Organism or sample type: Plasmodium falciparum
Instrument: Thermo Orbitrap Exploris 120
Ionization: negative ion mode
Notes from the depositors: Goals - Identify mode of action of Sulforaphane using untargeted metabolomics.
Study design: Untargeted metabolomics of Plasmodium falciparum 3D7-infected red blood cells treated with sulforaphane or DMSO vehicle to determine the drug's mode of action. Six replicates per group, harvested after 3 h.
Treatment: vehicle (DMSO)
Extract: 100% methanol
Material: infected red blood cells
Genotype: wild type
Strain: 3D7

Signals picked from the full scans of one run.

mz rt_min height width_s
283.228 7.97 7.2e4 17
186.045 7.98 4.4e5 15
438.236 7.98 3.9e5 16
676.335 7.98 2.2e5 15
924.377 7.98 1.6e5 38
89.031 7.98 7.6e4 9
326.024 7.98 6.8e4 17
373.130 8.00 3.3e5 10
536.294 8.00 2.7e5 16
538.291 8.00 9.7e4 13
528.235 8.00 8.7e4 25
247.093 8.02 6.3e5 17
74.025 8.02 1.2e5 12
512.203 8.02 9.6e4 29
119.035 8.02 7.6e4 96
673.481 8.02 7.3e4 12
221.012 8.03 2.8e5 8
368.095 8.03 1.2e5 17
225.125 8.03 1.0e5 42
385.172 8.03 6.6e4 9
345.111 8.05 1.3e5 9
308.125 8.05 7.4e4 5
283.256 8.06 9.4e4 15
199.145 8.06 8.9e4 17
82.954 8.08 2.3e5 19
546.224 8.08 8.6e4 15
715.512 8.09 7.9e4 8
270.215 8.09 7.3e4 9
237.072 8.11 2.1e5 14
277.217 8.11 1.9e5 18
237.052 8.11 9.4e4 8
280.236 8.12 2.1e5 14
237.135 8.12 1.1e5 10
237.059 8.12 1.1e5 9
479.182 8.12 8.2e4 10
270.252 8.12 6.9e4 117
93.001 8.14 9.1e4 9
116.035 8.14 8.5e4 9
653.331 8.14 7.2e4 11
237.108 8.15 4.0e5 5
580.371 8.15 1.1e5 11
216.968 8.15 7.1e4 11
691.423 8.17 4.3e5 16
475.209 8.17 2.2e5 9
237.044 8.17 1.1e5 20
79.958 8.17 1.0e5 5
237.145 8.17 6.9e4 15
103.999 8.18 2.1e5 15
91.030 8.18 1.4e5 36
125.899 8.18 1.3e5 26
479.192 8.18 1.2e5 23
689.466 8.18 1.2e5 7
313.078 8.18 1.1e5 24
366.134 8.18 9.7e4 14
125.900 8.20 1.9e5 11
71.014 8.20 1.8e5 35
285.271 8.20 1.2e5 28
300.095 8.20 1.0e5 20
475.225 8.20 8.1e4 9
463.260 8.21 3.7e5 69
822.578 8.21 1.2e5 18
93.020 8.21 8.0e4 26
237.104 8.23 6.0e5 18
714.292 8.23 5.7e5 32
240.099 8.24 2.3e5 18
655.298 8.24 1.8e5 16
123.902 8.26 4.6e5 44
91.040 8.26 4.0e5 15
76.715 8.26 2.3e5 10
240.084 8.26 1.5e5 12
241.092 8.26 1.2e5 18
127.897 8.26 1.1e5 17
693.430 8.26 8.4e4 12
371.066 8.26 7.8e4 47
79.957 8.27 5.1e5 15
114.936 8.27 7.3e4 16
237.067 8.29 3.6e5 6
417.199 8.29 2.0e5 15
521.203 8.29 9.1e4 15
185.106 8.29 8.2e4 6
93.001 8.30 1.1e5 9
479.181 8.30 9.4e4 15
178.067 8.30 8.7e4 31
715.284 8.32 2.6e5 20
301.217 8.32 1.4e5 32
464.263 8.33 1.1e5 26
129.092 8.33 1.0e5 79
236.998 8.33 8.2e4 5
237.059 8.35 2.5e5 7
191.020 8.35 1.5e5 35
237.136 8.35 7.3e4 10
192.083 8.36 9.2e4 11
513.210 8.36 7.7e4 8
185.155 8.38 8.5e4 27
237.074 8.39 3.5e5 8
237.110 8.39 2.9e5 14
79.958 8.39 1.9e5 9
329.249 8.39 1.2e5 29
373.173 8.39 8.6e4 17
716.288 8.41 8.0e4 7
547.317 8.43 7.2e5 25
259.130 8.43 5.6e5 18
91.030 8.43 1.5e5 5
689.389 8.43 1.4e5 18
93.034 8.43 1.2e5 21
954.388 8.43 1.2e5 26
498.233 8.44 1.1e5 16
93.020 8.44 7.5e4 7
811.533 8.44 7.2e4 67
441.166 8.46 7.2e5 14
689.467 8.46 1.3e5 13
199.134 8.46 9.9e4 23
165.041 8.47 3.3e5 43
237.108 8.47 1.8e5 5
93.020 8.47 7.7e4 5
497.229 8.49 5.1e5 18
76.715 8.49 2.7e5 16
111.020 8.49 2.0e5 17
352.064 8.49 1.5e5 19
611.272 8.49 1.1e5 20
98.025 8.50 1.7e5 50
91.030 8.50 1.6e5 10
96.009 8.50 1.5e5 51
132.868 8.50 8.2e4 26
155.010 8.52 4.7e5 12
384.145 8.52 2.9e5 11
735.272 8.53 2.2e5 8
924.377 8.53 1.7e5 8
686.279 8.53 1.4e5 8
568.266 8.53 7.4e4 13
255.224 8.53 6.9e4 38
335.068 8.55 3.5e5 10
74.025 8.55 1.9e5 21
267.073 8.56 4.4e5 15
471.177 8.56 2.0e5 29
505.172 8.56 2.0e5 9
592.270 8.56 1.4e5 7
512.203 8.56 1.1e5 9
570.245 8.56 9.6e4 34
185.082 8.56 8.0e4 152
171.066 8.58 6.6e5 6
157.051 8.58 3.4e5 32
423.093 8.58 1.1e5 15
267.066 8.58 8.9e4 28
107.934 8.58 8.2e4 70
516.223 8.58 6.9e4 10
689.459 8.58 6.7e4 14
259.073 8.59 5.3e5 11
116.035 8.59 1.8e5 17
534.235 8.59 1.8e5 11
483.213 8.59 1.3e5 8
554.250 8.59 1.3e5 11
544.175 8.59 1.2e5 11
101.734 8.59 1.2e5 12
708.261 8.59 8.8e4 8
524.177 8.59 7.4e4 8
93.020 8.59 7.1e4 8
131.091 8.61 3.2e5 16
784.150 8.61 2.6e5 15
203.067 8.61 1.7e5 18
265.050 8.61 1.2e5 13
918.602 8.61 9.8e4 14
235.121 8.61 9.2e4 42
591.257 8.61 8.4e4 13
463.198 8.61 8.4e4 11
411.057 8.62 1.5e5 11
305.081 8.62 1.4e5 13
675.267 8.62 1.2e5 9
426.135 8.62 1.0e5 13
221.155 8.64 1.5e5 37
296.136 8.64 1.5e5 14
190.583 8.64 1.5e5 16
489.312 8.64 7.8e4 16
738.508 8.64 6.6e4 48
399.250 8.65 2.4e5 26
217.108 8.65 2.0e5 13
593.261 8.65 9.1e4 11
275.047 8.65 8.1e4 12
255.241 8.65 6.8e4 8
278.188 8.67 2.6e5 44
316.151 8.67 2.5e5 14
873.671 8.67 1.8e5 75
164.035 8.67 1.7e5 28
381.203 8.67 9.2e4 31
293.114 8.67 8.5e4 35
389.270 8.67 8.5e4 30
598.382 8.68 2.8e5 14
589.328 8.68 1.4e5 26
404.155 8.68 1.2e5 9
818.556 8.68 9.9e4 49
159.077 8.68 9.6e4 18
410.168 8.68 7.1e4 14
144.030 8.70 3.4e5 17
592.347 8.70 1.2e5 25
787.533 8.70 8.1e4 76
396.189 8.72 9.9e4 13
313.079 8.72 6.6e4 126
226.164 8.73 5.0e5 44
715.470 8.73 2.0e5 23
292.203 8.73 1.9e5 38
789.549 8.73 1.1e5 47
861.550 8.73 9.2e4 78
283.256 8.73 8.8e4 45
126.020 8.75 1.8e5 17
596.367 8.75 1.7e5 12
368.095 8.75 1.1e5 19
771.568 8.75 1.1e5 28
140.072 8.75 7.2e4 48
437.168 8.76 6.7e5 15
591.344 8.76 3.6e5 25
227.104 8.76 1.3e5 25
225.099 8.76 1.1e5 15
531.255 8.76 8.9e4 25
817.512 8.76 8.2e4 23
732.521 8.76 7.0e4 22
236.105 8.78 1.8e5 37
279.180 8.78 7.5e4 32
329.124 8.78 7.3e4 29
353.158 8.79 1.6e5 15
306.219 8.79 9.2e4 35
187.061 8.81 1.6e5 18
663.426 8.81 1.1e5 26
533.253 8.81 6.6e4 27
233.078 8.82 7.5e5 16
187.097 8.82 5.7e5 18
127.076 8.82 2.6e5 18
969.705 8.82 2.5e5 25
247.119 8.82 1.5e5 15
717.485 8.82 1.5e5 26
863.566 8.82 1.3e5 80
713.474 8.84 6.1e5 26
955.689 8.84 3.5e5 26
490.306 8.84 2.9e5 26
679.504 8.84 1.9e5 100
81.059 8.84 1.7e5 24
745.514 8.84 1.3e5 18
176.002 8.84 1.0e5 16
119.035 8.84 9.6e4 29
227.092 8.84 9.1e4 38
503.352 8.84 8.0e4 26
279.099 8.85 2.4e5 17
892.406 8.85 2.2e5 15
597.387 8.85 1.5e5 99
849.572 8.85 1.2e5 13
82.616 8.85 1.0e5 24
548.312 8.85 7.7e4 24
773.486 8.85 6.9e4 30
189.088 8.87 2.2e5 15
716.475 8.87 8.7e4 23
199.098 8.87 7.7e4 43
513.210 8.88 3.1e5 16
956.692 8.88 2.0e5 25
445.699 8.88 1.7e5 16
423.152 8.88 1.4e5 16
983.720 8.88 9.8e4 25
893.410 8.90 1.0e5 14
194.906 8.90 9.7e4 9
641.425 8.90 7.6e4 13
677.443 8.90 7.1e4 26
148.044 8.91 6.4e5 13
714.478 8.91 2.5e5 24
795.433 8.91 1.6e5 14
855.365 8.91 1.1e5 17
637.430 8.93 2.2e5 13
667.440 8.93 2.1e5 13
219.099 8.93 1.5e5 23
514.214 8.93 9.2e4 16
534.197 8.94 2.1e5 13
232.083 8.94 2.0e5 18
354.128 8.94 8.7e4 14
446.200 8.94 8.7e4 11
863.597 8.94 8.1e4 15
893.608 8.94 7.4e4 20
764.525 8.97 8.0e4 66
543.234 8.97 7.2e4 19
308.057 8.99 1.5e5 74
167.058 8.99 1.0e5 88
201.077 9.00 1.4e5 37
396.181 9.00 1.1e5 14
469.205 9.00 7.5e4 15
259.130 9.02 3.1e5 22
179.056 9.02 1.7e5 18
668.444 9.02 6.6e4 18
444.210 9.04 2.7e5 16
417.163 9.04 1.7e5 16
225.065 9.04 8.9e4 16
835.534 9.04 7.0e4 94
414.170 9.05 2.0e5 17
171.077 9.05 1.1e5 18
426.192 9.07 1.1e5 19
157.025 9.07 1.1e5 16
258.098 9.07 7.8e4 17
463.249 9.07 6.8e4 29
124.991 9.10 3.2e5 9
742.499 9.11 5.2e5 27
82.278 9.11 2.4e5 27
803.497 9.11 2.3e5 18
82.389 9.11 8.2e4 27
718.306 9.13 3.3e5 15
578.331 9.13 3.1e5 18
462.246 9.13 2.9e5 29
194.906 9.13 1.5e5 5
587.231 9.13 6.9e4 4
124.991 9.14 3.6e5 7
260.089 9.14 2.7e5 16
403.555 9.14 1.6e5 15
378.134 9.16 1.5e5 14
808.119 9.17 2.3e5 11
448.230 9.19 7.5e5 27
356.171 9.19 1.8e5 25
744.556 9.19 8.8e4 24
375.142 9.19 7.2e4 14
273.076 9.20 2.9e5 19
514.344 9.20 2.1e5 12
364.118 9.20 1.4e5 15
258.182 9.22 9.6e4 21
514.357 9.22 8.7e4 32
569.265 9.23 6.0e5 5
288.156 9.23 1.7e5 30
795.433 9.23 1.6e5 5
587.231 9.23 9.5e4 5
194.906 9.25 3.2e5 4
161.914 9.25 8.3e4 4
215.023 9.25 7.2e4 20
514.304 9.26 2.1e5 10
215.056 9.26 1.5e5 18
242.078 9.26 1.1e5 19
743.504 9.29 9.0e4 28
514.350 9.31 2.3e5 31
225.099 9.34 6.1e5 17
283.078 9.34 1.3e5 16
175.072 9.43 3.2e5 16
690.431 9.43 9.4e4 30
422.171 9.43 7.0e4 21
245.114 9.45 7.6e5 19
201.124 9.45 1.2e5 12
168.050 9.45 1.0e5 55
233.066 9.45 7.0e4 25
211.084 9.46 7.1e5 18
251.115 9.46 3.6e5 14
91.030 9.46 2.6e5 4
246.109 9.46 1.0e5 21
128.072 9.48 4.9e5 13
373.209 9.48 9.1e4 21
359.157 9.49 1.6e5 17
261.055 9.49 6.8e4 15
689.428 9.51 2.4e5 25
611.403 9.51 1.4e5 59
189.077 9.51 1.2e5 58
627.409 9.51 9.5e4 13
663.426 9.51 8.2e4 39
75.278 9.51 7.9e4 99
713.474 9.52 7.0e5 48
591.343 9.52 3.4e5 60
745.514 9.52 1.7e5 39
81.059 9.52 1.6e5 48
224.056 9.52 1.6e5 15
970.708 9.52 1.4e5 50
203.092 9.52 1.3e5 20
631.248 9.52 1.2e5 14
657.420 9.52 1.1e5 17
504.210 9.52 1.1e5 14
589.328 9.52 1.1e5 57
489.312 9.52 1.0e5 45
82.616 9.52 9.4e4 48
216.099 9.52 9.1e4 24
983.720 9.54 9.4e4 49
149.045 9.55 4.9e5 16
795.434 9.55 4.8e5 4
955.689 9.55 3.0e5 49
668.334 9.55 1.4e5 6
567.271 9.55 1.4e5 8
261.138 9.55 7.0e4 49
116.929 9.57 4.9e5 11
93.020 9.57 7.0e4 8
378.097 9.58 3.0e5 15
715.470 9.58 2.4e5 45
330.061 9.58 2.2e5 14
969.705 9.58 1.9e5 52
200.056 9.58 1.1e5 19
771.568 9.58 9.1e4 48
426.163 9.60 1.0e5 14
742.425 9.60 9.7e4 16
145.062 9.62 1.3e5 17
206.047 9.62 1.2e5 82
618.391 9.62 7.8e4 78
718.488 9.62 7.2e4 49
205.083 9.63 6.2e5 18
745.543 9.63 1.9e5 47
623.333 9.63 1.8e5 60
601.382 9.63 8.8e4 15
759.559 9.63 8.4e4 49
173.082 9.65 1.2e5 58
572.080 9.66 2.3e5 14
233.103 9.66 8.0e4 21
593.323 9.68 3.6e5 51
386.238 9.68 3.5e5 59
389.168 9.68 2.7e5 16
717.485 9.68 1.7e5 56
241.094 9.68 1.3e5 17
